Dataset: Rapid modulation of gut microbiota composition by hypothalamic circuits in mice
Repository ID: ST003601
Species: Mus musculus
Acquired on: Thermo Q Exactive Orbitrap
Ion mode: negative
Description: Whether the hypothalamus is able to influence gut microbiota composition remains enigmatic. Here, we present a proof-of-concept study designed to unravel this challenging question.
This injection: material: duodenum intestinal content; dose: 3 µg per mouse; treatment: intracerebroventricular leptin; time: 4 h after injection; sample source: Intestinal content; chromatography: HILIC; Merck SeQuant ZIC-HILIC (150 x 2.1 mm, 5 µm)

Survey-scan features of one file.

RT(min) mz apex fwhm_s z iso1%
7.12 63.5051 9.5e4 13 - -
7.12 337.0412 8.6e4 20 - -
7.12 255.0126 8.1e4 26 - -
7.12 171.0787 7.4e4 39 - -
7.12 300.9520 7.4e4 13 - -
7.12 140.0365 5.7e4 39 - -
7.12 114.0209 4.7e4 42 - -
7.12 253.0316 4.3e4 13 - -
7.12 194.9896 3.6e4 29 - -
7.12 228.9000 3.4e4 20 - -
7.18 178.8162 5.9e5 16 - -
7.18 176.8182 4.6e5 13 - -
7.18 182.9828 3.1e5 39 - -
7.18 180.8139 2.8e5 13 - -
7.18 66.0097 2.7e5 68 - -
7.18 83.0256 2.2e5 68 - -
7.18 147.0310 1.5e5 52 - -
7.18 78.9164 1.5e5 13 - -
7.18 245.9842 1.3e5 20 - -
7.18 273.0200 1.1e5 16 - -
7.18 100.0049 1.0e5 20 - -
7.18 374.2117 1.0e5 20 - -
7.18 124.0165 9.4e4 39 - -
7.18 137.0366 7.5e4 13 - -
7.18 182.0467 7.0e4 62 - -
7.18 82.9465 6.4e4 52 - -
7.18 153.0317 5.7e4 39 - -
7.18 63.9926 5.3e4 75 - -
7.18 150.9926 4.8e4 42 - -
7.18 267.0363 3.3e4 23 - -
7.23 80.9753 7.0e5 42 - -
7.23 254.9333 6.7e5 10 - -
7.23 80.9149 2.3e5 13 - -
7.23 90.9806 2.2e5 49 - -
7.23 113.9902 1.9e5 72 - -
7.23 91.9912 1.6e5 20 - -
7.23 113.0006 1.1e5 20 - -
7.23 439.2922 1.1e5 26 - -
7.23 138.0209 9.7e4 26 - -
7.23 117.0570 7.9e4 65 - -
7.23 118.0172 6.5e4 39 - -
7.23 239.0774 5.2e4 36 - -
7.23 110.0009 5.0e4 42 - -
7.23 194.0830 4.1e4 36 - -
7.29 635.1347 6.6e5 10 - -
7.29 541.2643 4.5e5 20 - -
7.29 810.5310 4.2e5 13 1 42
7.29 834.5295 3.1e5 16 1 52
7.29 592.3631 2.4e5 13 2 56
7.29 182.9980 2.2e5 85 - -
7.29 160.0448 2.0e5 42 - -
7.29 73.0296 1.9e5 62 - -
7.29 289.6169 1.6e5 13 - -
7.29 578.2464 1.5e5 13 - -
7.29 279.2328 1.4e5 88 - -
7.29 172.0989 1.4e5 55 - -
7.29 418.0273 1.2e5 16 - -
7.29 137.0256 6.7e4 42 - -
7.29 112.9908 6.7e4 36 - -
7.29 154.0158 5.7e4 42 - -
7.29 136.0527 5.6e4 39 - -
7.29 327.2331 5.0e4 69 - -
7.29 155.0473 3.9e4 23 - -
7.29 325.1841 3.8e4 42 - -
7.29 69.0094 3.8e4 46 - -
7.34 82.9614 7.9e5 10 - -
7.34 199.9974 7.3e5 16 - -
7.34 313.0234 5.4e5 13 - -
7.34 273.0281 3.8e5 13 - -
7.34 140.0077 2.6e5 13 - -
7.34 241.9801 1.9e5 13 - -
7.34 64.9702 1.8e5 13 - -
7.34 187.0386 1.7e5 13 - -
7.34 79.9571 1.5e5 13 - -
7.34 281.0165 1.3e5 26 - -
7.34 214.0575 1.2e5 10 - -
7.34 121.0307 8.9e4 65 - -
7.34 152.9874 8.8e4 55 - -
7.34 144.0677 7.9e4 52 - -
7.40 268.0703 8.3e5 13 - -
7.40 135.0323 7.2e5 20 - -
7.40 303.0502 5.7e5 13 - -
7.40 236.9714 4.3e5 16 - -
7.40 254.9816 3.7e5 13 - -
7.40 139.0030 2.7e5 20 - -
7.40 305.0466 1.8e5 13 - -
7.40 349.0448 1.3e5 13 - -
7.40 183.0052 1.1e5 33 - -
7.40 152.9969 9.3e4 85 - -
7.40 281.2484 4.8e4 33 - -
7.45 503.1774 8.0e5 13 - -
7.45 360.0970 5.3e5 13 1 13
7.45 293.1757 5.3e4 36 - -
7.45 160.0626 4.9e4 39 - -
7.45 122.0260 4.7e4 49 - -
7.50 283.0781 8.1e5 13 - -
7.50 266.0879 7.1e5 13 - -
7.50 71.0139 4.2e5 23 - -
7.50 256.0593 2.9e5 13 - -
7.50 91.0274 2.7e5 39 - -
